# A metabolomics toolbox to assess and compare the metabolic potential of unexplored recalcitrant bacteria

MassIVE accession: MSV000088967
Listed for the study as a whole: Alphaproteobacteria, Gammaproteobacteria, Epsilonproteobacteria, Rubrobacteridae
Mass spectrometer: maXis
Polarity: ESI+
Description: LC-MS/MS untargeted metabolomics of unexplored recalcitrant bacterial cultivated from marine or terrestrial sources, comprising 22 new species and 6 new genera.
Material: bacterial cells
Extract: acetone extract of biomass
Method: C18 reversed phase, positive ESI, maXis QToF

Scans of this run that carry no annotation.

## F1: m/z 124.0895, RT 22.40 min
{"peakList": [[62.9287, 4], [64.9267, 3], [77.0378, 2], [79.0539, 3], [82.0650, 1], [83.0601, 6], [106.0655, 3], [107.0728, 2], [121.9656, 1], [122.0964, 35], [124.0869, 100]]}

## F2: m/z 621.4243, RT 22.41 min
{"peakList": [[226.9512, 7], [589.3990, 5], [619.4119, 15], [619.4370, 28], [619.9111, 10], [621.4235, 100]]}

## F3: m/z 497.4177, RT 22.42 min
{"peakList": [[90.9769, 6], [158.9640, 7], [226.9513, 18], [497.4171, 100]]}

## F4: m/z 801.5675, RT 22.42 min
{"peakList": [[90.9768, 3], [226.9508, 6], [256.9611, 2], [801.5667, 100]]}

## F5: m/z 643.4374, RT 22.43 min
{"peakList": [[226.9511, 5], [610.4059, 5], [610.9041, 3], [611.4088, 5], [611.9109, 5], [640.9141, 4], [641.4205, 11], [641.9243, 8], [643.4371, 100]]}

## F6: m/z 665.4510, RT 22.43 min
{"peakList": [[90.9764, 4], [226.9514, 5], [256.9614, 5], [632.4147, 5], [632.9173, 3], [633.4228, 9], [633.9268, 6], [662.9311, 7], [663.4360, 12], [663.4651, 11], [663.9354, 8], [665.4494, 100]]}

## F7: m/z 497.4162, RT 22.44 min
{"peakList": [[90.9766, 8], [158.9639, 10], [226.9516, 25], [497.4171, 100]]}

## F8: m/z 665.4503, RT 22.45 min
{"peakList": [[90.9765, 4], [226.9503, 4], [256.9616, 5], [632.4188, 5], [632.9200, 3], [633.4216, 6], [633.9254, 7], [662.9246, 4], [663.4395, 10], [663.4612, 14], [663.9344, 9], [665.4503, 100]]}

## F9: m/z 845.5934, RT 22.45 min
{"peakList": [[90.9765, 3], [226.9512, 5], [233.0749, 3], [643.4316, 5], [775.5516, 3], [776.5532, 3], [779.4047, 3], [845.5936, 100]]}

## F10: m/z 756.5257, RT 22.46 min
{"peakList": [[90.9774, 3], [226.9511, 5], [721.5115, 2], [722.0148, 2], [756.5261, 100]]}

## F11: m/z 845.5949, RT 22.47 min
{"peakList": [[90.9767, 1], [226.9509, 3], [233.0758, 3], [643.4272, 5], [644.4293, 2], [845.5939, 100]]}

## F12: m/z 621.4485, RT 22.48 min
{"peakList": [[90.9768, 3], [211.0937, 3], [226.9507, 5], [619.4362, 19], [619.9117, 3], [621.4466, 100]]}

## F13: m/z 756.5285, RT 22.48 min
{"peakList": [[90.9764, 2], [226.9515, 6], [721.5159, 3], [754.5524, 2], [756.5262, 100]]}

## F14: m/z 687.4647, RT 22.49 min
{"peakList": [[226.9516, 6], [654.4319, 6], [654.9328, 6], [655.4349, 7], [655.9398, 5], [684.9391, 6], [685.4446, 8], [685.9481, 13], [687.4636, 100]]}

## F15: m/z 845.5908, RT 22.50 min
{"peakList": [[90.9761, 2], [226.9508, 3], [233.0761, 3], [643.4284, 3], [845.5928, 100]]}

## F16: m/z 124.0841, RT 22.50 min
{"peakList": [[62.9286, 5], [64.9267, 4], [77.0384, 1], [79.0537, 2], [82.0653, 1], [83.0601, 5], [106.0647, 3], [107.0724, 1], [121.0883, 2], [121.9662, 1], [122.0964, 30], [124.0869, 100]]}

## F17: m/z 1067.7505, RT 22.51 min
{"peakList": [[226.9498, 3], [771.5201, 2], [1065.7406, 9], [1067.7537, 100]]}

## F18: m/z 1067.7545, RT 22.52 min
{"peakList": [[226.9510, 3], [771.5176, 3], [843.5431, 4], [1065.7390, 6], [1067.7554, 100]]}

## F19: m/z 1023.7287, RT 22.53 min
{"peakList": [[90.9765, 2], [226.9512, 3], [727.4931, 2], [728.4971, 2], [799.5125, 3], [1021.7112, 6], [1023.7275, 100]]}

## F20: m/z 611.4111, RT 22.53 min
{"peakList": [[270.9777, 2], [611.4105, 100]]}

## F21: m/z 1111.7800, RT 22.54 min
{"peakList": [[90.9764, 7], [158.9639, 8], [226.9510, 10], [430.9111, 6], [498.8991, 2], [566.8871, 3], [815.5424, 4], [829.5229, 3], [887.5659, 3], [1109.7633, 5], [1111.7783, 100]]}

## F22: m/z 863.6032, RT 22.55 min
{"peakList": [[90.9765, 2], [226.9500, 4], [551.3005, 1], [863.6032, 100]]}

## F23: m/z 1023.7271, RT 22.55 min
{"peakList": [[90.9764, 1], [226.9503, 3], [727.4944, 2], [741.4755, 2], [799.5139, 2], [1021.7068, 5], [1023.7278, 100]]}

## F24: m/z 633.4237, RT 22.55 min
{"peakList": [[90.9764, 11], [158.9633, 4], [226.9513, 27], [294.9388, 4], [362.9259, 8], [430.9127, 2], [631.4171, 1], [633.4245, 100]]}

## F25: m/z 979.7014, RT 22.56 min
{"peakList": [[90.9767, 2], [158.9645, 1], [226.9520, 3], [977.6840, 6], [979.7021, 100]]}

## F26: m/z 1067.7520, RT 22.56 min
{"peakList": [[226.9502, 3], [771.5184, 3], [843.5429, 3], [1065.7369, 6], [1067.7537, 100]]}

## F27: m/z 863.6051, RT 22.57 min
{"peakList": [[90.9769, 1], [226.9509, 1], [551.3019, 1], [863.6044, 100]]}

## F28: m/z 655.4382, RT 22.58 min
{"peakList": [[309.2787, 1], [621.4252, 1], [653.4201, 1], [655.4377, 100]]}

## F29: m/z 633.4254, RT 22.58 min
{"peakList": [[90.9764, 11], [158.9636, 3], [226.9511, 27], [227.9548, 1], [294.9391, 3], [362.9256, 8], [430.9136, 3], [599.4104, 1], [599.9144, 1], [630.9352, 1], [633.4247, 100]]}

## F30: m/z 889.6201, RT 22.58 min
{"peakList": [[90.9761, 2], [226.9514, 3], [889.6208, 100]]}

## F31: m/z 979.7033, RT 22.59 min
{"peakList": [[90.9767, 3], [226.9510, 3], [977.6856, 5], [979.7031, 100]]}

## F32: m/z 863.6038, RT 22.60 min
{"peakList": [[90.9769, 1], [226.9513, 2], [551.3044, 1], [863.6049, 100]]}

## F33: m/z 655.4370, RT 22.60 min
{"peakList": [[90.9768, 1], [226.9512, 1], [620.4160, 1], [621.4265, 2], [621.9236, 1], [655.4378, 100]]}

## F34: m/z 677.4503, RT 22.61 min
{"peakList": [[226.9502, 2], [611.4110, 1], [643.4327, 1], [677.4504, 100]]}

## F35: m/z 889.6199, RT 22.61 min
{"peakList": [[90.9762, 2], [226.9501, 4], [889.6198, 100]]}

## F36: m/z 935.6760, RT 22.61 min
{"peakList": [[90.9764, 4], [226.9509, 4], [865.6122, 3], [933.6492, 16], [935.6757, 100]]}

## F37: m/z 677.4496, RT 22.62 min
{"peakList": [[90.9762, 1], [309.2797, 1], [642.9341, 1], [643.4396, 2], [643.9350, 1], [677.4501, 100]]}

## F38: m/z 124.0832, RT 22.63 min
{"peakList": [[62.9285, 4], [64.9265, 6], [77.0379, 2], [79.0539, 1], [82.0646, 1], [83.0598, 7], [106.0649, 3], [107.0721, 2], [122.0960, 30], [124.0866, 100]]}

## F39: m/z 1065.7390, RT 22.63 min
{"peakList": [[90.9769, 3], [226.9511, 3], [771.5201, 4], [843.5422, 4], [1065.7379, 100]]}

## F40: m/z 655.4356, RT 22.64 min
{"peakList": [[226.9522, 1], [385.3058, 1], [521.2783, 2], [621.4237, 2], [621.9252, 2], [652.9450, 2], [653.4504, 1], [655.4365, 100]]}

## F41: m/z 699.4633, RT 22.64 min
{"peakList": [[90.9767, 4], [226.9503, 5], [309.2791, 2], [362.9270, 4], [430.9126, 2], [665.4485, 2], [699.4635, 100]]}

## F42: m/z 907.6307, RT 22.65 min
{"peakList": [[90.9763, 4], [226.9516, 3], [362.9253, 3], [907.6300, 100]]}

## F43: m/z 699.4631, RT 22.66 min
{"peakList": [[90.9761, 2], [226.9516, 5], [362.9275, 2], [665.4480, 2], [699.4638, 100]]}

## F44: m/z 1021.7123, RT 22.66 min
{"peakList": [[799.5134, 2], [1021.7133, 100]]}

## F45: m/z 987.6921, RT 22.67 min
{"peakList": [[226.9520, 2], [705.4325, 2], [987.6908, 100]]}

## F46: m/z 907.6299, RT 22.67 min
{"peakList": [[90.9765, 3], [158.9641, 1], [226.9509, 2], [362.9265, 2], [430.9151, 2], [595.3287, 2], [907.6302, 100]]}

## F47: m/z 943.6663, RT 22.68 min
{"peakList": [[90.9765, 2], [226.9513, 2], [943.6654, 100]]}

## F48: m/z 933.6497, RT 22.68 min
{"peakList": [[226.9498, 2], [933.6505, 100]]}

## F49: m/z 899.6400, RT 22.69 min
{"peakList": [[90.9762, 2], [339.3256, 7], [899.6395, 100]]}

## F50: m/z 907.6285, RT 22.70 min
{"peakList": [[90.9766, 4], [158.9640, 2], [226.9511, 5], [362.9262, 4], [430.9108, 3], [595.3273, 2], [907.6292, 100]]}

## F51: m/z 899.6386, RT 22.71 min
{"peakList": [[90.9765, 2], [133.0855, 2], [226.9496, 4], [339.3247, 9], [899.6401, 100]]}

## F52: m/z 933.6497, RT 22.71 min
{"peakList": [[226.9507, 3], [933.6517, 100]]}

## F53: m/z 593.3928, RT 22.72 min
{"peakList": [[226.9510, 2], [593.3934, 100]]}

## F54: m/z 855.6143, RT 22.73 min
{"peakList": [[90.9770, 4], [226.9509, 6], [362.9262, 2], [855.6150, 100]]}

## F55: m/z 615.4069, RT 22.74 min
{"peakList": [[584.3861, 2], [613.4254, 2], [615.4059, 100]]}

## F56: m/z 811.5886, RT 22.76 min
{"peakList": [[90.9764, 3], [129.9877, 4], [226.9515, 10], [265.9612, 5], [362.9270, 4], [811.5876, 100]]}

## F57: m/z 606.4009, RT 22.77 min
{"peakList": [[90.9773, 3], [129.9873, 3], [226.9514, 9], [265.9613, 10], [606.4006, 100]]}

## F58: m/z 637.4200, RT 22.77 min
{"peakList": [[90.9763, 19], [158.9633, 5], [226.9509, 35], [294.9381, 3], [362.9250, 6], [430.9128, 3], [606.3967, 2], [634.9295, 4], [635.4182, 3], [637.4192, 100]]}

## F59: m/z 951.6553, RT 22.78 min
{"peakList": [[90.9768, 2], [226.9514, 3], [951.6564, 100]]}

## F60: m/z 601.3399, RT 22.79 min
{"peakList": [[158.9628, 3], [226.9504, 12], [566.3781, 6], [599.4836, 19], [601.3390, 100]]}

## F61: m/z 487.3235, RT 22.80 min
{"peakList": [[485.3545, 2], [487.3223, 100]]}

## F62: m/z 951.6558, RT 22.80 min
{"peakList": [[90.9762, 2], [226.9514, 3], [430.9174, 1], [639.3532, 2], [949.6391, 1], [951.6561, 100]]}

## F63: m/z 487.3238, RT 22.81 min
{"peakList": [[486.3524, 2], [487.3227, 100], [487.3595, 29]]}

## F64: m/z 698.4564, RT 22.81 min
{"peakList": [[90.9762, 2], [122.0956, 2], [158.9635, 2], [226.9510, 4], [309.2773, 3], [632.4172, 2], [698.4563, 100]]}

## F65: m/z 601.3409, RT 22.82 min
{"peakList": [[90.9766, 6], [226.9507, 12], [599.4824, 12], [601.3396, 100]]}

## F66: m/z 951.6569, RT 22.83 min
{"peakList": [[226.9513, 2], [430.9141, 2], [639.3554, 2], [951.6563, 100]]}

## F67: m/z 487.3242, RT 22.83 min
{"peakList": [[486.3495, 2], [487.3229, 100], [487.3596, 29]]}

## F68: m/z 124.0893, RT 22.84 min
{"peakList": [[62.9287, 6], [64.9266, 7], [77.0383, 2], [79.0538, 3], [82.0648, 1], [83.0600, 5], [106.0652, 3], [107.0722, 2], [121.0889, 1], [121.9656, 1], [122.0965, 35], [124.0868, 100]]}

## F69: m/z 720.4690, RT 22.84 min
{"peakList": [[90.9763, 3], [226.9502, 4], [718.4832, 3], [720.4692, 100]]}

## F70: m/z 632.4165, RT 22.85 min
{"peakList": [[90.9763, 19], [158.9637, 4], [226.9513, 42], [294.9384, 4], [362.9268, 9], [430.9134, 4], [630.4135, 5], [630.4976, 2], [630.9103, 4], [632.4160, 100]]}

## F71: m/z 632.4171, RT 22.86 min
{"peakList": [[90.9762, 12], [158.9633, 3], [226.9512, 33], [294.9383, 3], [362.9261, 8], [430.9125, 2], [630.4122, 5], [630.9123, 5], [632.4166, 100]]}

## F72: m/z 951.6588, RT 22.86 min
{"peakList": [[226.9506, 2], [489.3463, 3], [951.6567, 100]]}

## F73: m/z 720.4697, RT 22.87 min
{"peakList": [[226.9503, 3], [654.4297, 2], [718.4680, 3], [720.4683, 100]]}

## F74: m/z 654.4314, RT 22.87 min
{"peakList": [[654.4302, 100]]}
